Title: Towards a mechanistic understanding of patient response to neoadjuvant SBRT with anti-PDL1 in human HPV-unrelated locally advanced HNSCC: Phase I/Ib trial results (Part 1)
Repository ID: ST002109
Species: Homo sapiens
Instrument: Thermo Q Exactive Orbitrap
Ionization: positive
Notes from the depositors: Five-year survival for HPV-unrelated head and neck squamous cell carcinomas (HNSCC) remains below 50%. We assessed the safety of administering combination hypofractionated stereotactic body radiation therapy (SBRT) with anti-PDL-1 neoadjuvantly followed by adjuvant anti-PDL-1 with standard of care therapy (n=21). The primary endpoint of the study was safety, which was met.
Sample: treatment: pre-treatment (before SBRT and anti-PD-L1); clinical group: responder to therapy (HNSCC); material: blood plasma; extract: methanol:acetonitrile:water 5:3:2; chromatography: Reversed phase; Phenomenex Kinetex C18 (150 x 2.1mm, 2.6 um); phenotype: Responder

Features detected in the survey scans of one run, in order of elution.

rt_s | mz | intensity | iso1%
147 | 70.041 | 7.9e3 | -
147 | 726.560 | 6.3e3 | -
148 | 85.068 | 1.8e4 | -
148 | 115.070 | 1.3e4 | -
148 | 480.157 | 1.2e4 | -
148 | 124.076 | 1.1e4 | -
148 | 111.044 | 7.7e3 | -
148 | 86.084 | 1.2e4 | -
148 | 125.059 | 1.2e4 | -
148 | 129.102 | 1.1e4 | -
148 | 109.059 | 9.2e3 | -
148 | 121.975 | 7.3e3 | -
149 | 830.562 | 8.6e3 | -
149 | 610.183 | 1.8e4 | -
149 | 838.508 | 1.1e4 | -
149 | 752.557 | 9.0e3 | -
150 | 771.570 | 1.0e4 | -
150 | 70.030 | 9.5e3 | -
150 | 85.048 | 1.7e4 | -
150 | 156.065 | 1.2e4 | -
150 | 126.030 | 1.2e4 | -
150 | 178.097 | 9.7e3 | -
150 | 99.045 | 9.6e3 | -
150 | 189.077 | 8.7e3 | -
151 | 840.522 | 1.5e4 | -
151 | 542.321 | 1.2e4 | -
151 | 100.087 | 9.7e3 | -
151 | 100.027 | 1.0e4 | -
151 | 227.104 | 9.6e3 | -
151 | 124.076 | 9.1e3 | -
151 | 179.056 | 8.8e3 | -
151 | 143.045 | 8.4e3 | -
152 | 113.060 | 5.9e4 | -
152 | 136.076 | 2.1e4 | -
152 | 595.156 | 1.3e4 | -
152 | 125.035 | 7.8e3 | -
152 | 654.331 | 6.1e4 | 41
152 | 637.304 | 4.3e4 | -
152 | 659.286 | 2.8e4 | -
152 | 374.098 | 1.5e4 | -
152 | 196.119 | 1.2e4 | -
152 | 216.124 | 1.0e4 | -
152 | 269.107 | 9.9e3 | -
152 | 181.026 | 8.9e3 | -
152 | 151.087 | 7.9e3 | -
152 | 137.065 | 7.7e3 | -
152 | 269.211 | 1.8e4 | -
152 | 147.079 | 1.5e4 | -
152 | 118.065 | 1.1e4 | -
152 | 669.174 | 9.6e3 | -
153 | 145.985 | 1.2e4 | -
153 | 172.169 | 8.5e3 | -
153 | 154.093 | 7.5e3 | -
153 | 343.295 | 3.2e4 | -
153 | 796.523 | 1.6e4 | -
153 | 169.072 | 1.4e4 | -
153 | 785.651 | 1.2e4 | -
153 | 268.263 | 1.1e4 | -
153 | 126.074 | 1.5e4 | -
153 | 148.051 | 7.4e3 | -
154 | 67.030 | 1.3e4 | -
154 | 199.180 | 1.3e4 | -
154 | 194.081 | 7.8e3 | -
155 | 113.060 | 4.8e4 | -
155 | 430.390 | 2.9e4 | -
155 | 83.486 | 2.2e4 | -
155 | 162.077 | 1.2e4 | -
155 | 127.062 | 9.0e3 | -
155 | 129.102 | 8.8e3 | -
155 | 200.201 | 8.5e3 | -
155 | 112.087 | 1.2e5 | -
155 | 83.040 | 2.6e4 | -
155 | 82.639 | 1.9e4 | -
155 | 184.957 | 1.5e4 | -
155 | 152.045 | 1.4e4 | -
155 | 224.067 | 1.4e4 | -
155 | 180.113 | 1.3e4 | -
155 | 151.069 | 1.0e4 | -
155 | 248.059 | 1.0e4 | -
155 | 189.077 | 9.6e3 | -
155 | 140.037 | 9.1e3 | -
155 | 70.041 | 8.8e3 | -
155 | 80.949 | 6.6e4 | -
155 | 428.373 | 6.1e4 | 29
155 | 675.675 | 3.5e4 | -
155 | 725.556 | 2.5e4 | -
155 | 795.571 | 1.8e4 | -
155 | 321.315 | 1.6e4 | -
155 | 798.538 | 1.5e4 | -
155 | 840.523 | 1.4e4 | -
155 | 86.084 | 1.3e4 | -
155 | 230.103 | 1.1e4 | -
155 | 282.279 | 9.8e3 | -
155 | 124.076 | 9.4e3 | -
155 | 85.062 | 8.6e3 | -
156 | 82.946 | 2.5e4 | -
156 | 644.493 | 1.4e4 | -
156 | 104.107 | 2.6e5 | -
156 | 83.082 | 2.2e4 | -
156 | 83.041 | 1.9e4 | -
156 | 127.106 | 1.3e4 | -
156 | 240.232 | 1.3e4 | -
156 | 595.135 | 1.2e4 | -
156 | 96.922 | 1.1e4 | -
156 | 129.046 | 1.1e4 | -
156 | 158.964 | 1.0e4 | -
157 | 114.079 | 9.3e3 | -
157 | 113.060 | 5.1e4 | -
157 | 556.441 | 2.4e4 | -
157 | 158.056 | 1.3e4 | -
157 | 429.088 | 1.2e4 | -
157 | 227.154 | 1.1e4 | -
157 | 675.543 | 1.1e4 | -
157 | 121.051 | 1.1e4 | -
157 | 87.045 | 9.2e3 | -
157 | 468.389 | 3.7e4 | -
157 | 512.415 | 3.2e4 | -
157 | 256.263 | 1.3e4 | -
157 | 71.025 | 1.0e4 | -
157 | 150.077 | 8.9e3 | -
157 | 125.035 | 8.3e3 | -
158 | 424.363 | 3.4e4 | -
158 | 380.337 | 2.9e4 | -
158 | 838.508 | 1.1e4 | -
158 | 829.553 | 8.2e3 | -
159 | 705.581 | 1.3e4 | -
159 | 629.195 | 1.3e4 | -
159 | 241.074 | 1.2e4 | -
159 | 203.092 | 9.4e3 | -
159 | 92.035 | 4.5e4 | -
159 | 341.266 | 1.6e4 | -
159 | 184.957 | 1.3e4 | -
159 | 72.058 | 1.3e4 | -
159 | 85.062 | 1.2e4 | -
159 | 134.045 | 1.1e4 | -
159 | 391.284 | 1.1e4 | -
159 | 680.479 | 1.1e4 | -
159 | 281.165 | 1.0e4 | -
159 | 257.114 | 1.3e4 | -
159 | 109.059 | 1.2e4 | -
159 | 281.051 | 1.2e4 | -
159 | 164.093 | 1.1e4 | -
159 | 125.059 | 1.0e4 | -
159 | 174.128 | 8.1e3 | -
160 | 520.339 | 6.6e4 | -
160 | 804.550 | 5.6e4 | -
160 | 811.667 | 1.4e4 | -
160 | 675.543 | 1.3e4 | -
160 | 736.574 | 1.2e4 | -
160 | 268.263 | 1.2e4 | -
160 | 137.065 | 1.0e4 | -
160 | 206.067 | 9.5e3 | -
161 | 781.554 | 8.0e4 | -
161 | 830.563 | 1.1e4 | -
161 | 750.590 | 8.8e3 | -
161 | 356.070 | 1.0e4 | -
161 | 120.081 | 8.0e3 | -
162 | 113.060 | 4.3e4 | -
162 | 85.053 | 1.1e4 | -
162 | 154.134 | 9.9e3 | -
162 | 136.112 | 7.9e3 | -
162 | 526.431 | 1.5e4 | -
162 | 114.079 | 1.0e4 | -
162 | 81.018 | 8.7e3 | -
163 | 482.404 | 2.0e4 | -
163 | 86.037 | 1.2e4 | -
163 | 100.087 | 1.1e4 | -
163 | 438.378 | 1.7e4 | -
163 | 83.082 | 1.5e4 | -
163 | 99.045 | 8.7e3 | -
163 | 70.041 | 8.6e3 | -
164 | 176.101 | 9.0e3 | -
164 | 114.043 | 1.1e4 | -
164 | 554.175 | 4.8e4 | 51
164 | 595.135 | 9.9e3 | -
164 | 228.232 | 8.5e3 | -
164 | 133.076 | 8.3e3 | -
164 | 155.118 | 8.0e3 | -
164 | 153.127 | 7.8e3 | -
164 | 155.056 | 7.2e3 | -
165 | 805.554 | 3.2e4 | -
165 | 770.565 | 2.6e4 | -
165 | 795.571 | 2.3e4 | -
165 | 281.247 | 2.0e4 | -
165 | 394.352 | 2.0e4 | -
165 | 828.550 | 1.9e4 | -
165 | 127.106 | 1.1e4 | -
165 | 113.091 | 1.1e4 | -
165 | 86.037 | 1.1e4 | -
165 | 156.113 | 7.6e3 | -
165 | 118.065 | 1.8e4 | -
165 | 215.104 | 9.1e3 | -
165 | 179.056 | 8.1e3 | -
165 | 224.067 | 7.5e3 | -
166 | 796.523 | 9.8e3 | -
166 | 268.263 | 9.7e3 | -
166 | 374.099 | 8.9e3 | -
166 | 140.126 | 7.7e3 | -
166 | 118.086 | 1.1e5 | -
167 | 121.051 | 1.1e4 | -
167 | 178.097 | 9.7e3 | -
167 | 522.355 | 4.0e4 | -
167 | 771.571 | 1.5e4 | -
167 | 811.667 | 1.4e4 | -
167 | 752.557 | 1.2e4 | -
167 | 750.589 | 1.1e4 | -
167 | 776.605 | 1.1e4 | -
167 | 744.551 | 9.0e3 | -
167 | 167.081 | 8.8e3 | -
167 | 281.165 | 8.5e3 | -
167 | 166.086 | 7.5e3 | -
168 | 269.226 | 1.5e5 | 22
168 | 83.082 | 1.9e4 | -
168 | 223.988 | 1.7e4 | -
168 | 129.102 | 1.4e4 | -
168 | 240.232 | 1.4e4 | -
168 | 544.337 | 1.3e4 | -
168 | 182.081 | 1.0e4 | -
168 | 130.098 | 1.5e4 | -
169 | 840.523 | 1.2e4 | -
169 | 179.056 | 8.0e3 | -
170 | 125.084 | 1.4e4 | -
170 | 89.507 | 1.3e4 | -
170 | 153.138 | 1.2e4 | -
170 | 170.096 | 1.1e4 | -
170 | 782.059 | 9.4e3 | -
170 | 281.051 | 8.9e3 | -
170 | 146.117 | 4.0e4 | -
170 | 108.081 | 2.7e4 | -
170 | 542.321 | 1.7e4 | -
170 | 227.154 | 1.5e4 | -
170 | 523.358 | 1.3e4 | -
170 | 374.098 | 1.2e4 | -
170 | 127.062 | 1.1e4 | -
170 | 669.175 | 1.1e4 | -
170 | 811.666 | 1.0e4 | -
171 | 87.045 | 9.8e3 | -
171 | 106.053 | 9.2e3 | -
171 | 429.088 | 8.5e3 | -
171 | 140.126 | 8.3e3 | -
171 | 122.097 | 2.0e4 | -
172 | 109.076 | 1.0e5 | -
172 | 113.060 | 4.6e4 | -
172 | 100.087 | 1.7e4 | -
172 | 154.134 | 1.5e4 | -
172 | 145.985 | 1.5e4 | -
172 | 555.175 | 1.1e4 | -
172 | 181.145 | 1.1e4 | -
172 | 184.957 | 1.0e4 | -
172 | 115.076 | 9.8e3 | -
172 | 180.124 | 9.4e3 | -
172 | 137.107 | 9.1e3 | -
172 | 155.118 | 8.6e3 | -
172 | 83.486 | 2.7e4 | -
172 | 96.922 | 1.4e4 | -
172 | 112.095 | 1.4e4 | -
172 | 99.019 | 1.3e4 | -
172 | 146.081 | 1.0e4 | -
172 | 145.097 | 9.5e3 | -
172 | 121.975 | 9.4e3 | -
172 | 795.571 | 8.6e3 | -
173 | 83.082 | 2.2e4 | -
173 | 213.142 | 7.8e3 | -
173 | 99.044 | 1.1e4 | -
173 | 785.651 | 9.5e3 | -
174 | 521.419 | 3.0e4 | -
174 | 256.263 | 1.9e4 | -
174 | 167.081 | 8.4e3 | -
174 | 150.077 | 1.1e4 | -
175 | 282.279 | 2.9e4 | -
175 | 113.091 | 1.0e4 | -
176 | 97.053 | 1.9e4 | -
176 | 72.058 | 1.1e4 | -
176 | 71.025 | 1.1e4 | -
176 | 127.062 | 1.1e4 | -
177 | 113.060 | 4.5e4 | -
177 | 469.389 | 2.6e4 | -
177 | 142.050 | 1.6e4 | -
177 | 86.037 | 1.5e4 | -
177 | 112.059 | 1.4e4 | -
177 | 103.956 | 1.4e4 | -
177 | 107.048 | 1.3e4 | -
177 | 137.065 | 1.3e4 | -
177 | 356.070 | 1.3e4 | -
177 | 171.138 | 1.2e4 | -
177 | 156.065 | 1.2e4 | -
177 | 281.051 | 1.2e4 | -
177 | 166.086 | 9.9e3 | -
177 | 121.040 | 1.5e4 | -
177 | 186.131 | 1.3e4 | -
178 | 369.351 | 5.4e4 | -
178 | 146.117 | 3.9e4 | -
178 | 108.081 | 2.2e4 | -
178 | 151.087 | 1.1e4 | -
178 | 828.549 | 1.0e4 | -
178 | 595.156 | 1.9e4 | -
178 | 157.097 | 1.1e4 | -
178 | 124.076 | 1.0e4 | -
178 | 118.086 | 1.7e5 | -
178 | 795.571 | 1.0e4 | -
179 | 629.194 | 1.6e4 | -
179 | 108.064 | 1.4e4 | -
179 | 147.076 | 1.4e4 | -
179 | 206.067 | 1.3e4 | -
179 | 241.119 | 1.3e4 | -
179 | 243.099 | 1.3e4 | -
179 | 145.097 | 1.2e4 | -
179 | 757.554 | 1.1e4 | -
179 | 119.082 | 2.4e4 | -
179 | 147.079 | 2.3e4 | -
179 | 86.084 | 1.6e4 | -
179 | 76.059 | 1.6e4 | -
179 | 129.102 | 1.5e4 | -
179 | 156.113 | 1.5e4 | -
179 | 168.065 | 1.4e4 | -
179 | 153.127 | 1.3e4 | -
179 | 180.065 | 1.1e4 | -
179 | 142.110 | 1.1e4 | -
179 | 122.035 | 1.1e4 | -
179 | 175.061 | 1.1e4 | -
179 | 99.043 | 1.0e4 | -
179 | 123.069 | 9.9e3 | -
180 | 113.060 | 4.9e4 | -
180 | 226.180 | 2.7e4 | -
180 | 209.153 | 2.5e4 | -
180 | 537.166 | 1.4e4 | -
180 | 408.308 | 1.4e4 | -
180 | 130.098 | 1.2e4 | -
180 | 196.119 | 1.2e4 | -
180 | 191.129 | 1.2e4 | -
180 | 127.123 | 1.1e4 | -
180 | 248.058 | 1.1e4 | -
181 | 114.043 | 1.5e4 | -
181 | 224.067 | 1.3e4 | -
181 | 281.164 | 9.2e3 | -
181 | 87.045 | 1.3e4 | -
181 | 123.055 | 2.2e5 | -
181 | 83.486 | 2.7e4 | -
182 | 82.042 | 2.9e4 | -
182 | 269.211 | 1.5e4 | -
182 | 150.077 | 1.4e4 | -
182 | 114.079 | 1.3e4 | -
182 | 106.053 | 1.3e4 | -
182 | 156.065 | 1.3e4 | -
182 | 356.069 | 1.3e4 | -
183 | 536.165 | 2.8e4 | -
183 | 429.088 | 1.3e4 | -
183 | 164.118 | 1.0e4 | -
183 | 231.135 | 1.2e4 | -
183 | 137.065 | 1.1e4 | -
183 | 140.036 | 1.1e4 | -
183 | 228.195 | 5.5e4 | -
183 | 809.585 | 4.7e4 | 30
183 | 180.124 | 2.1e4 | -
183 | 757.554 | 1.3e4 | -
184 | 113.060 | 5.4e4 | -
184 | 804.550 | 4.7e4 | -
184 | 595.135 | 1.7e4 | -
184 | 100.113 | 1.6e4 | -
184 | 496.339 | 1.5e4 | -
184 | 153.127 | 1.4e4 | -
184 | 150.128 | 1.3e4 | -
184 | 182.081 | 1.2e4 | -
184 | 165.983 | 4.1e4 | -
184 | 97.053 | 3.7e4 | -
184 | 86.037 | 2.4e4 | -
184 | 152.071 | 1.9e4 | -
184 | 201.101 | 1.9e4 | -
184 | 72.058 | 1.6e4 | -
184 | 155.056 | 1.4e4 | -
184 | 127.062 | 1.2e4 | -
184 | 203.112 | 1.2e4 | -
184 | 773.586 | 1.6e4 | -
185 | 113.060 | 5.2e4 | -
185 | 146.081 | 1.6e4 | -
185 | 132.065 | 1.5e4 | -
185 | 85.053 | 1.4e4 | -
186 | 164.094 | 1.8e4 | -
186 | 87.045 | 1.3e4 | -
186 | 133.076 | 1.6e4 | -
186 | 281.051 | 1.3e4 | -
186 | 142.134 | 1.8e4 | -
186 | 241.074 | 1.8e4 | -
187 | 82.042 | 2.5e4 | -
187 | 137.107 | 2.0e4 | -
187 | 142.089 | 2.0e4 | -
187 | 178.072 | 2.0e4 | -
187 | 156.113 | 1.9e4 | -
187 | 170.081 | 1.3e4 | -
187 | 112.087 | 2.9e5 | -
187 | 108.081 | 3.6e4 | -
187 | 735.571 | 2.7e4 | -
187 | 89.507 | 2.6e4 | -
187 | 86.084 | 2.4e4 | -
187 | 630.191 | 2.3e4 | -
187 | 166.134 | 2.1e4 | -
187 | 173.078 | 2.1e4 | -
187 | 256.263 | 2.0e4 | -
187 | 86.037 | 2.0e4 | -
187 | 254.248 | 2.0e4 | -
